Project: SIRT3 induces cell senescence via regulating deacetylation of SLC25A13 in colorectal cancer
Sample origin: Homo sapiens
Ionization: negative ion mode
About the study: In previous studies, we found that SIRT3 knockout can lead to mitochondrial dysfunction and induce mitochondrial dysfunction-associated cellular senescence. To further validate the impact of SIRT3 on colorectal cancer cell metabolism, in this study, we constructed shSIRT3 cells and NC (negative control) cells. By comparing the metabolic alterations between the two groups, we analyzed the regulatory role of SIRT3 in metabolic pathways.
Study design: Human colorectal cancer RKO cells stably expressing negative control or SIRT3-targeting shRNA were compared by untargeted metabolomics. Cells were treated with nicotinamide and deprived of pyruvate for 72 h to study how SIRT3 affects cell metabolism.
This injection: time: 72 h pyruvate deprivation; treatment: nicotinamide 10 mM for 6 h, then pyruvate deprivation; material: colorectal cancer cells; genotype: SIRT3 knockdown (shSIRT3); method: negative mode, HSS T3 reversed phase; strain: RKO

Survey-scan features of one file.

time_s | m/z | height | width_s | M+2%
623 | 305.1706 | 3.8e5 | 4 | -
623 | 395.0660 | 3.6e5 | 4 | -
623 | 426.1438 | 3.2e5 | 5 | -
623 | 433.1021 | 2.8e5 | 4 | -
623 | 243.1726 | 2.6e5 | 5 | -
623 | 429.1078 | 2.4e5 | 5 | -
623 | 405.0950 | 1.9e5 | 4 | -
624 | 197.8882 | 2.1e6 | 123 | -
624 | 189.8564 | 1.9e6 | 77 | -
624 | 329.2320 | 1.4e6 | 7 | -
624 | 312.0937 | 9.4e5 | 319 | -
624 | 141.8662 | 6.5e5 | 64 | -
624 | 159.1009 | 4.8e5 | 6 | -
624 | 143.8633 | 4.7e5 | 46 | -
624 | 491.1904 | 4.1e5 | 7 | -
624 | 226.9076 | 4.0e5 | 74 | -
625 | 182.8950 | 3.2e5 | 172 | -
626 | 412.3163 | 9.3e5 | 4 | -
626 | 178.0857 | 1.6e5 | 4 | -
627 | 246.1322 | 1.9e5 | 10 | -
628 | 390.0664 | 3.9e5 | 12 | -
628 | 312.1239 | 1.9e5 | 10 | -
629 | 248.0962 | 5.4e5 | 5 | -
629 | 255.1162 | 5.1e5 | 5 | -
629 | 528.2921 | 3.1e5 | 5 | -
630 | 148.9372 | 3.2e5 | 179 | -
631 | 685.1981 | 1.2e6 | 15 | 11
631 | 308.0975 | 1.7e5 | 74 | -
632 | 443.1693 | 8.4e5 | 5 | -
632 | 255.0651 | 4.4e5 | 6 | -
632 | 227.1275 | 4.2e5 | 7 | -
632 | 253.1433 | 1.9e5 | 4 | -
633 | 248.5804 | 3.5e5 | 62 | -
635 | 91.0282 | 2.4e5 | 25 | -
635 | 497.1656 | 1.7e5 | 13 | -
636 | 254.1748 | 2.8e5 | 5 | -
636 | 478.3283 | 1.8e5 | 50 | -
637 | 197.1168 | 1.7e5 | 10 | -
638 | 191.8535 | 3.4e5 | 54 | -
638 | 181.9723 | 3.3e5 | 5 | -
639 | 165.9773 | 1.5e6 | 5 | -
639 | 263.8763 | 3.2e5 | 5 | -
639 | 265.8740 | 2.4e5 | 5 | -
639 | 185.8640 | 2.1e5 | 70 | -
640 | 154.9887 | 3.1e5 | 5 | -
641 | 443.1692 | 2.0e6 | 6 | -
641 | 489.1748 | 1.7e6 | 6 | -
641 | 183.0030 | 7.5e5 | 6 | -
641 | 658.3912 | 7.3e5 | 11 | -
641 | 510.2906 | 2.9e5 | 45 | -
641 | 151.0382 | 2.8e5 | 43 | -
641 | 249.0980 | 2.6e5 | 10 | -
642 | 146.9641 | 1.7e6 | 90 | -
642 | 187.1324 | 1.7e5 | 55 | -
642 | 623.2578 | 1.6e5 | 22 | -
643 | 229.1431 | 8.2e5 | 6 | -
643 | 487.1591 | 1.6e5 | 8 | -
644 | 657.3878 | 2.0e6 | 10 | -
644 | 387.2849 | 1.2e6 | 4 | -
644 | 152.0335 | 6.2e5 | 6 | -
644 | 475.1955 | 5.0e5 | 6 | -
645 | 256.1906 | 7.2e5 | 6 | -
645 | 345.2269 | 1.9e5 | 5 | -
645 | 120.0184 | 1.6e5 | 21 | -
647 | 162.8373 | 1.0e6 | 67 | -
647 | 149.0587 | 3.4e5 | 5 | -
649 | 481.3113 | 1.9e5 | 94 | -
649 | 641.2082 | 1.9e5 | 5 | -
649 | 559.2848 | 1.6e5 | 20 | -
650 | 253.1433 | 8.7e5 | 5 | -
650 | 922.4704 | 2.2e5 | 73 | -
650 | 888.6205 | 1.7e5 | 42 | -
652 | 160.8402 | 1.1e6 | 66 | -
652 | 170.8691 | 6.9e5 | 75 | -
652 | 126.8791 | 4.7e5 | 73 | -
652 | 172.8661 | 4.3e5 | 84 | -
652 | 164.8343 | 3.6e5 | 54 | -
652 | 647.3128 | 1.9e5 | 4 | -
653 | 468.2711 | 1.5e6 | 5 | -
653 | 445.1849 | 7.1e5 | 5 | -
653 | 508.2660 | 1.7e5 | 8 | -
653 | 885.5459 | 1.2e6 | 83 | -
653 | 248.0789 | 1.1e6 | 98 | -
653 | 858.5178 | 2.7e5 | 89 | -
653 | 471.3242 | 2.7e5 | 8 | -
653 | 180.9219 | 1.7e5 | 14 | -
653 | 182.0079 | 1.6e5 | 22 | -
655 | 480.3081 | 7.3e5 | 96 | -
655 | 484.2652 | 5.6e5 | 5 | -
655 | 96.8361 | 4.7e5 | 11 | -
655 | 173.1165 | 4.7e5 | 6 | -
655 | 167.9300 | 4.0e5 | 53 | -
655 | 128.8761 | 3.1e5 | 73 | -
655 | 541.3321 | 2.8e5 | 55 | -
655 | 284.1856 | 2.2e5 | 11 | -
655 | 724.5249 | 1.6e5 | 14 | -
656 | 324.1989 | 1.3e6 | 5 | -
656 | 200.1177 | 1.3e6 | 9 | -
656 | 269.1383 | 9.3e5 | 8 | -
656 | 169.0853 | 3.0e5 | 5 | -
